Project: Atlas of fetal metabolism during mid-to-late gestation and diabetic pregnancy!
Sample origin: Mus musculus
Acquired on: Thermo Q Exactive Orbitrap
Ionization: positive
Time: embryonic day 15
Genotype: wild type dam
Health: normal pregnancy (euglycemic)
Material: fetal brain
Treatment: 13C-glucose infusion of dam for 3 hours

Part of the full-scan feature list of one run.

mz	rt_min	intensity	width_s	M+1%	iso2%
279.130	3.90	1.7e4	16	-	-
229.154	3.95	1.7e5	51	9	-
166.142	3.95	1.5e5	19	-	-
103.054	3.95	1.3e5	13	10	-
149.059	3.95	1.3e5	22	-	-
166.101	3.95	1.2e5	10	-	-
212.103	3.95	1.0e5	54	-	-
181.052	3.95	9.1e4	32	-	-
190.086	3.95	7.7e4	22	-	-
212.117	3.95	6.3e4	16	-	-
212.074	3.95	5.6e4	25	-	-
152.056	3.95	5.6e4	35	-	-
252.143	3.95	5.3e4	127	-	-
207.112	3.95	4.3e4	22	-	-
355.092	3.95	4.2e4	29	-	-
333.110	3.95	3.9e4	19	-	-
423.082	3.95	3.8e4	38	-	-
447.357	3.95	3.6e4	26	-	-
380.190	3.95	2.9e4	60	-	-
352.122	3.95	2.9e4	41	-	-
383.179	3.95	2.8e4	19	-	-
120.076	3.95	2.7e4	16	-	-
446.068	3.95	2.7e4	73	-	-
357.164	3.95	2.7e4	25	-	-
91.054	3.95	2.5e4	28	-	-
332.184	3.95	2.3e4	114	-	-
114.071	3.95	2.1e4	19	-	-
114.058	3.95	1.9e4	19	-	-
148.133	3.95	1.8e4	13	-	-
478.252	3.95	1.8e4	13	-	-
254.122	3.95	1.8e4	25	-	-
383.203	3.95	1.4e4	28	-	-
224.127	3.95	1.3e4	16	-	-
198.123	3.95	1.1e4	26	-	-
167.083	4.00	1.7e5	19	-	-
404.216	4.00	1.6e5	25	25	10
188.067	4.00	1.4e5	19	-	-
212.084	4.00	1.2e5	130	-	-
210.049	4.00	1.1e5	29	-	-
413.122	4.00	9.9e4	48	18	-
118.065	4.00	8.9e4	19	-	-
213.093	4.00	7.5e4	120	-	-
131.049	4.00	6.7e4	19	-	-
336.190	4.00	5.6e4	25	-	-
152.037	4.00	4.5e4	38	-	-
326.144	4.00	4.1e4	35	-	-
114.078	4.00	3.4e4	25	-	-
548.294	4.00	3.3e4	19	-	-
244.062	4.00	3.3e4	25	-	-
107.049	4.00	3.2e4	22	-	-
472.179	4.00	2.8e4	19	-	-
212.136	4.00	2.8e4	86	-	-
421.136	4.00	2.4e4	28	-	-
248.063	4.00	2.2e4	19	-	-
180.032	4.00	2.2e4	35	-	-
251.053	4.00	2.1e4	38	-	-
624.208	4.00	2.1e4	32	-	-
262.192	4.00	2.0e4	44	-	-
253.092	4.00	2.0e4	54	-	-
175.107	4.00	1.8e4	70	-	-
359.162	4.00	1.7e4	13	-	-
374.104	4.00	1.7e4	22	-	-
174.127	4.00	1.2e4	32	-	-
159.076	4.00	1.2e4	29	-	-
228.231	4.06	1.6e5	41	17	-
144.101	4.06	7.5e4	22	-	-
138.054	4.06	6.1e4	29	-	-
113.034	4.06	5.5e4	29	-	-
149.080	4.06	5.3e4	35	-	-
212.108	4.06	4.9e4	41	-	-
174.075	4.06	4.7e4	57	-	-
276.194	4.06	4.1e4	215	-	-
128.070	4.06	3.2e4	98	-	-
267.057	4.06	3.0e4	29	-	-
294.153	4.06	2.5e4	26	-	-
115.058	4.06	2.2e4	41	-	-
203.102	4.06	2.2e4	98	-	-
526.216	4.06	2.1e4	22	-	-
437.167	4.06	2.0e4	19	-	-
169.133	4.06	1.7e4	105	-	-
257.168	4.06	1.5e4	57	-	-
166.060	4.11	1.4e5	16	-	-
478.144	4.11	1.2e5	29	21	-
166.031	4.11	1.0e5	16	17	-
184.117	4.11	9.0e4	32	-	-
382.199	4.11	7.9e4	98	-	-
245.076	4.11	6.4e4	25	-	-
227.138	4.11	4.5e4	41	-	-
330.058	4.11	3.6e4	32	-	-
120.095	4.11	3.2e4	19	-	-
454.117	4.11	2.9e4	16	-	-
320.095	4.11	2.3e4	38	-	-
150.076	4.11	1.8e4	22	-	-
158.137	4.11	1.8e4	25	-	-
238.179	4.11	1.6e4	25	-	-
172.109	4.11	1.6e4	41	-	-
282.220	4.11	1.3e4	19	-	-
193.094	4.16	1.7e5	85	9	-
212.128	4.16	1.4e5	38	-	-
120.065	4.16	6.8e4	64	-	-
269.073	4.16	5.4e4	29	-	-
200.127	4.16	4.1e4	45	-	-
252.124	4.16	4.0e4	16	-	-
137.025	4.16	3.2e4	22	-	-
316.160	4.16	3.0e4	114	-	-
247.091	4.16	2.8e4	25	-	-
158.139	4.16	2.4e4	25	-	-
139.097	4.16	1.8e4	19	-	-
178.085	4.16	1.6e4	16	-	-
154.107	4.21	2.0e5	19	-	-
158.081	4.21	1.1e5	35	-	-
250.103	4.21	6.0e4	22	-	-
119.070	4.21	5.0e4	22	-	-
212.052	4.21	3.4e4	67	-	-
480.160	4.21	2.9e4	32	-	-
329.083	4.21	2.8e4	29	-	-
208.098	4.21	2.4e4	16	-	-
254.139	4.21	2.4e4	12	-	-
201.240	4.21	2.1e4	22	-	-
258.080	4.21	2.0e4	19	-	-
274.175	4.21	1.8e4	108	-	-
231.107	4.27	4.3e4	29	-	-
194.047	4.27	2.0e4	22	-	-
362.119	4.27	1.5e4	16	-	-
312.127	4.27	1.3e4	16	-	-
212.059	4.32	1.4e5	19	-	-
148.096	4.32	1.0e5	32	-	-
212.086	4.32	9.8e4	120	-	-
168.076	4.32	6.0e4	35	-	-
137.051	4.32	5.8e4	25	-	-
176.091	4.32	5.5e4	98	-	-
137.065	4.32	4.6e4	32	-	-
154.072	4.32	3.6e4	22	-	-
233.112	4.32	2.5e4	32	-	-
275.159	4.32	2.4e4	19	-	-
253.128	4.32	2.2e4	32	-	-
200.054	4.32	2.1e4	25	-	-
384.174	4.32	1.8e4	26	-	-
154.990	4.37	1.6e5	19	-	-
138.042	4.37	1.3e5	25	-	-
144.120	4.37	5.3e4	35	-	-
129.102	4.37	5.2e4	19	-	-
273.083	4.37	4.9e4	25	-	-
212.081	4.37	4.7e4	73	-	-
601.331	4.37	4.3e4	38	-	-
255.133	4.37	3.2e4	22	-	-
298.184	4.37	3.2e4	19	-	-
196.080	4.37	2.9e4	146	-	-
350.143	4.37	2.6e4	22	-	-
186.087	4.37	2.2e4	38	-	-
81.045	4.37	2.0e4	41	-	-
175.001	4.42	2.1e5	38	-	-
222.107	4.42	2.0e5	32	13	11
200.237	4.42	1.2e5	38	-	-
132.093	4.42	9.2e4	35	-	-
267.133	4.42	6.8e4	32	-	-
137.040	4.42	5.6e4	16	-	-
269.136	4.42	5.0e4	28	-	-
161.091	4.42	4.2e4	19	-	-
285.110	4.42	4.0e4	16	-	-
263.195	4.42	3.9e4	25	-	-
326.180	4.42	3.3e4	29	-	-
438.195	4.42	2.8e4	16	-	-
212.115	4.42	2.7e4	19	-	-
311.039	4.42	2.5e4	25	-	-
421.198	4.42	1.7e4	25	-	-
176.999	4.42	1.6e4	19	-	-
119.035	4.42	1.4e4	13	-	-
231.073	4.48	2.1e5	29	12	-
350.190	4.48	2.0e5	29	28	21
130.049	4.48	2.0e5	47	-	-
192.065	4.48	1.9e5	25	-	-
217.067	4.48	1.8e5	35	-	-
295.065	4.48	1.8e5	31	-	-
85.028	4.48	1.5e5	13	-	-
345.129	4.48	1.3e5	19	16	-
192.159	4.48	9.9e4	13	-	-
420.178	4.48	9.0e4	25	-	-
307.150	4.48	8.8e4	35	-	-
198.086	4.48	8.2e4	32	-	-
307.092	4.48	7.2e4	22	-	-
173.128	4.48	7.0e4	41	-	-
136.075	4.48	6.5e4	22	-	-
416.204	4.48	6.3e4	19	-	-
377.116	4.48	5.0e4	22	-	-
257.052	4.48	4.6e4	32	-	-
176.065	4.48	4.5e4	32	-	-
144.095	4.48	4.5e4	16	-	-
387.084	4.48	4.5e4	22	-	-
300.119	4.48	4.4e4	29	-	-
353.200	4.48	3.5e4	25	-	-
324.127	4.48	3.2e4	47	-	-
174.054	4.48	2.7e4	16	-	-
359.216	4.48	2.5e4	29	-	-
106.086	4.48	2.5e4	70	-	-
505.219	4.48	2.3e4	38	-	-
204.094	4.53	2.2e5	13	-	-
132.087	4.53	2.1e5	19	-	-
132.091	4.53	1.5e5	25	-	-
76.076	4.53	1.0e5	29	-	-
145.049	4.53	1.0e5	35	-	-
204.043	4.53	8.0e4	25	-	-
244.088	4.53	5.7e4	29	-	-
204.356	4.53	5.2e4	32	-	-
175.998	4.53	4.4e4	25	-	-
197.980	4.53	4.0e4	35	-	-
444.268	4.53	2.8e4	35	-	-
427.180	4.53	2.6e4	16	-	-
258.094	4.53	2.6e4	16	-	-
137.034	4.53	2.2e4	19	-	-
145.098	4.53	2.2e4	22	-	-
247.047	4.53	2.1e4	22	-	-
84.081	4.53	1.4e4	41	-	-
204.100	4.59	2.2e5	13	-	-
205.120	4.59	2.1e5	29	-	-
204.141	4.59	2.1e5	19	-	-
204.109	4.59	2.0e5	25	-	-
132.095	4.59	1.5e5	35	-	-
200.175	4.59	1.1e5	19	-	-
204.146	4.59	1.1e5	16	-	-
102.066	4.59	8.4e4	29	-	-
132.110	4.59	8.0e4	50	-	-
184.058	4.59	7.1e4	22	-	-
409.066	4.59	4.7e4	38	-	-
210.078	4.59	3.7e4	38	-	-
322.159	4.59	3.3e4	28	-	-
452.165	4.59	2.8e4	19	-	-
121.086	4.59	2.7e4	22	-	-
364.135	4.59	2.6e4	22	-	-
366.210	4.59	2.3e4	13	-	-
141.113	4.59	2.0e4	48	-	-
74.097	4.59	1.6e4	22	-	-
133.099	4.64	2.1e5	44	-	-
118.071	4.64	1.7e5	12	-	-
187.107	4.64	1.1e5	32	-	-
342.310	4.64	1.0e5	22	-	-
122.069	4.64	6.0e4	22	-	-
413.372	4.64	5.8e4	50	-	-
413.139	4.64	5.6e4	29	-	-
321.040	4.64	3.5e4	32	-	-
152.070	4.64	3.4e4	29	-	-
100.112	4.64	3.0e4	63	-	-
444.235	4.64	2.2e4	25	-	-
325.142	4.64	1.8e4	16	-	-
99.055	4.64	1.7e4	32	-	-
85.028	4.69	1.6e5	22	-	-
186.112	4.69	1.1e5	32	-	-
204.106	4.69	9.9e4	29	-	-
202.118	4.69	9.6e4	28	-	-
514.310	4.69	7.6e4	38	-	-
217.117	4.69	7.3e4	35	-	-
190.082	4.69	5.9e4	22	-	-
164.091	4.69	5.7e4	79	-	-
203.889	4.69	5.3e4	29	-	-
137.029	4.69	3.9e4	44	-	-
370.113	4.69	3.5e4	38	-	-
325.178	4.69	2.8e4	22	-	-
131.053	4.69	2.7e4	19	-	-
211.068	4.74	1.7e5	25	-	-
204.135	4.74	1.5e5	38	-	-
320.180	4.74	1.4e5	22	-	-
118.093	4.74	1.4e5	31	-	-
150.051	4.74	1.4e5	12	-	-
204.103	4.74	1.2e5	29	-	-
204.161	4.74	9.1e4	29	-	-
204.080	4.74	8.5e4	25	-	-
132.122	4.74	8.0e4	35	-	-
191.102	4.74	2.7e4	16	-	-
86.088	4.74	2.7e4	35	-	-
405.156	4.74	2.6e4	31	-	-
150.051	4.79	2.0e5	16	-	-
321.200	4.79	8.0e4	16	-	-
205.118	4.79	6.9e4	57	-	-
118.188	4.79	6.3e4	34	-	-
150.046	4.79	5.4e4	16	-	-
368.147	4.79	4.5e4	13	-	-
193.154	4.79	3.4e4	16	-	-
133.079	4.79	2.3e4	199	-	-
171.088	4.79	1.9e4	88	-	-
118.092	4.85	2.0e5	28	-	-
118.076	4.85	1.6e5	22	-	-
118.095	4.85	1.6e5	28	-	-
118.104	4.85	1.3e5	28	-	-
151.055	4.85	9.3e4	28	-	-
132.113	4.85	8.8e4	41	-	-
209.068	4.85	8.1e4	41	-	-
176.139	4.85	7.2e4	25	-	-
388.188	4.85	7.1e4	28	-	-
204.201	4.85	6.8e4	25	-	-
392.146	4.85	6.0e4	35	-	-
172.039	4.85	5.2e4	19	-	-
194.022	4.85	5.2e4	25	-	-
248.141	4.85	2.6e4	13	-	-
128.070	4.85	2.5e4	44	-	-
252.161	4.85	2.2e4	22	-	-
150.009	4.90	1.9e5	13	-	-
150.063	4.90	1.3e5	31	-	-
235.164	4.90	1.3e5	25	-	-
204.044	4.90	1.2e5	16	-	-
307.042	4.90	9.8e4	28	-	-
341.134	4.90	9.8e4	25	-	-
150.106	4.90	7.4e4	19	-	-
102.055	4.90	7.3e4	31	-	-
338.136	4.90	6.4e4	22	-	-
418.137	4.90	5.9e4	19	-	-
150.068	4.90	4.5e4	28	-	-
166.052	4.90	3.3e4	25	-	-
155.044	4.90	2.9e4	31	-	-
236.112	4.90	2.4e4	56	-	-
251.053	4.90	2.4e4	34	-	-
95.061	4.90	2.3e4	72	-	-
150.076	4.95	2.2e5	31	-	-
213.122	4.95	1.8e5	82	-	-
118.053	4.95	1.7e5	22	-	-
118.121	4.95	1.5e5	13	-	-
119.016	4.95	1.3e5	22	-	-
118.096	4.95	1.0e5	22	-	-
150.108	4.95	8.4e4	22	-	-
445.163	4.95	8.0e4	88	-	-
400.180	4.95	5.1e4	28	-	-
172.060	4.95	4.8e4	31	-	-
354.146	4.95	3.5e4	19	-	-
336.175	4.95	3.2e4	22	-	-
119.103	4.95	3.2e4	60	-	-
288.190	4.95	2.9e4	28	-	-
124.097	4.95	2.9e4	50	-	-
438.165	4.95	2.6e4	19	-	-
184.063	4.95	2.2e4	25	-	-
136.042	5.01	1.1e5	22	-	-
423.181	5.01	6.8e4	230	-	-
431.167	5.01	6.8e4	19	-	-
249.060	5.01	6.6e4	28	-	-
393.175	5.01	3.5e4	15	-	-
188.099	5.01	3.3e4	28	-	-
420.195	5.01	3.1e4	66	-	-
186.123	5.01	2.2e4	44	-	-
159.076	5.01	2.2e4	44	-	-
74.024	5.01	2.1e4	41	-	-
144.080	5.06	2.0e5	25	12	48
473.176	5.06	1.9e5	25	28	-
159.091	5.06	1.4e5	28	-	-
118.065	5.06	1.1e5	25	-	-
170.059	5.06	9.4e4	25	-	-
375.201	5.06	8.8e4	25	22	-
150.045	5.06	4.9e4	15	-	-
106.050	5.06	3.7e4	28	-	-
443.227	5.06	3.6e4	25	-	-
143.072	5.06	3.1e4	22	-	-
170.969	5.06	3.0e4	12	-	-
201.086	5.06	2.6e4	25	-	-
275.159	5.06	2.2e4	31	-	-
332.184	5.06	2.0e4	53	-	-
257.073	5.06	1.8e4	19	-	-
184.071	5.11	1.0e5	28	-	-
147.076	5.11	9.6e4	31	-	-
182.047	5.11	3.7e4	22	-	-
205.018	5.11	3.7e4	25	-	-
188.041	5.11	3.4e4	19	-	-
129.066	5.11	3.3e4	28	-	-
380.190	5.11	2.8e4	66	-	-
206.066	5.11	2.5e4	196	-	-
160.075	5.11	2.5e4	15	-	-
257.123	5.11	2.4e4	31	-	-
212.176	5.11	1.9e4	19	-	-
117.056	5.11	1.7e4	15	-	-
205.081	5.16	1.4e5	28	14	-
138.049	5.16	8.6e4	22	-	-
350.102	5.16	8.5e4	22	-	-
332.145	5.16	8.3e4	22	-	-
308.159	5.16	6.6e4	25	-	-
139.049	5.16	6.5e4	25	-	-
111.055	5.16	6.4e4	217	-	-
327.007	5.16	5.3e4	37	-	-
205.175	5.16	3.0e4	22	-	-
180.159	5.16	2.6e4	47	-	-
223.095	5.16	2.2e4	44	-	-
178.086	5.16	2.1e4	15	-	-
405.140	5.21	2.0e5	19	16	-
261.143	5.21	1.4e5	34	-	-
434.120	5.21	1.3e5	25	-	-
245.015	5.21	4.3e4	22	-	-
212.108	5.21	4.1e4	38	-	-
423.077	5.21	3.9e4	19	-	-
191.054	5.21	3.4e4	15	-	-
406.180	5.21	3.2e4	41	-	-
372.149	5.21	2.8e4	28	-	-
227.069	5.21	2.4e4	41	-	-
155.106	5.21	2.4e4	44	-	-
456.101	5.21	2.2e4	22	-	-
353.190	5.21	1.7e4	12	-	-
245.160	5.26	1.6e5	28	11	-
138.072	5.26	6.7e4	28	-	-
199.063	5.26	5.3e4	25	-	-
295.127	5.26	4.8e4	28	-	-
304.114	5.26	4.5e4	19	-	-
138.059	5.26	3.6e4	16	-	-
205.061	5.26	3.4e4	22	-	-
214.126	5.26	2.8e4	72	-	-
426.185	5.26	2.3e4	12	-	-
301.010	5.26	2.2e4	19	-	-
